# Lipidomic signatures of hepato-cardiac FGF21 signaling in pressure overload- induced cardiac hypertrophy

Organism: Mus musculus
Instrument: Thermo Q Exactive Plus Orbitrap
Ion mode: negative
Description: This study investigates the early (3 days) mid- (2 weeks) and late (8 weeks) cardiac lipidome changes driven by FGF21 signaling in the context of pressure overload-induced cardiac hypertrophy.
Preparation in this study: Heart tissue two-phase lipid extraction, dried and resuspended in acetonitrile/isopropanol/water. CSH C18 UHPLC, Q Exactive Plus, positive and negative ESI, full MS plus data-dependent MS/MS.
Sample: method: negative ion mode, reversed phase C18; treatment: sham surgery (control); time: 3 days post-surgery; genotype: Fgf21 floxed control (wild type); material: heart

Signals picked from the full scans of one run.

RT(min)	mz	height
5.66	212.9972	9.5e4
5.66	190.9927	7.9e4
5.66	473.0051	7.3e4
5.66	925.5804	6.7e4
5.66	879.5963	6.2e4
5.68	281.0056	7.6e4
5.69	895.5356	2.0e5
5.69	832.5506	1.9e5
5.69	925.4082	1.2e5
5.69	1084.3682	7.9e4
5.70	854.4953	1.7e5
5.70	495.0285	8.9e4
5.70	525.0190	7.1e4
5.70	461.0069	6.8e4
5.70	575.0529	6.7e4
5.70	481.0301	6.4e4
5.70	347.0143	6.4e4
5.70	950.5923	6.3e4
5.71	922.4450	1.2e5
5.71	519.0269	9.1e4
5.71	625.0499	7.2e4
5.71	321.0183	6.8e4
5.71	187.9408	6.5e4
5.71	675.0298	6.2e4
5.71	553.0321	6.2e4
5.72	924.5774	1.3e5
5.72	777.4729	1.0e5
5.72	413.0257	7.9e4
5.72	379.0207	7.3e4
5.72	253.0104	6.9e4
5.72	695.0533	6.3e4
5.73	790.5206	3.2e5
5.73	463.0224	9.3e4
5.73	353.0048	9.2e4
5.73	171.0188	8.2e4
5.73	645.0197	7.7e4
5.73	808.5144	7.5e4
5.73	673.0512	6.4e4
5.73	553.0505	6.3e4
5.73	591.0474	6.3e4
5.74	399.0101	1.0e5
5.74	916.4667	8.8e4
5.74	252.9908	8.7e4
5.74	285.0005	7.7e4
5.74	573.0195	6.8e4
5.75	808.5510	2.5e5
5.75	790.5030	1.9e5
5.75	431.0161	8.7e4
5.75	385.0116	8.1e4
5.75	929.3992	7.8e4
5.75	545.0258	7.8e4
5.75	195.0063	6.6e4
5.75	787.2306	6.6e4
5.77	764.5240	1.6e5
5.77	231.9312	1.3e5
5.77	932.3999	9.2e4
5.77	257.0050	8.9e4
5.77	157.8996	8.4e4
5.77	507.0281	8.2e4
5.77	571.0412	8.1e4
5.77	317.0068	7.8e4
5.77	619.0417	7.8e4
5.77	393.0199	7.1e4
5.77	569.0446	6.9e4
5.77	605.0258	6.7e4
5.77	735.0481	6.7e4
5.77	266.9899	6.6e4
5.77	607.0410	6.5e4
5.77	331.0228	6.4e4
5.77	363.0295	6.3e4
5.77	549.0179	6.2e4
5.77	509.0442	6.2e4
5.78	349.0135	1.2e5
5.78	527.0151	8.1e4
5.78	190.9927	8.1e4
5.78	756.4974	7.9e4
5.78	563.0159	7.8e4
5.78	525.0558	7.0e4
5.78	549.0378	6.8e4
5.78	523.0224	6.8e4
5.78	555.0292	6.8e4
5.78	627.0289	6.7e4
5.78	299.0162	6.4e4
5.78	543.0101	6.3e4
5.79	367.0039	1.3e5
5.79	855.4994	1.1e5
5.79	577.0318	8.8e4
5.79	621.0381	8.5e4
5.79	481.0130	7.0e4
5.79	639.0286	6.8e4
5.79	605.0635	6.2e4
5.80	220.8867	1.7e5
5.80	192.9884	1.3e5
5.80	267.0097	1.0e5
5.80	445.0320	8.3e4
5.80	595.0226	8.2e4
5.80	641.0449	7.6e4
5.80	715.0416	7.6e4
5.80	222.8838	7.6e4
5.80	553.0128	6.3e4
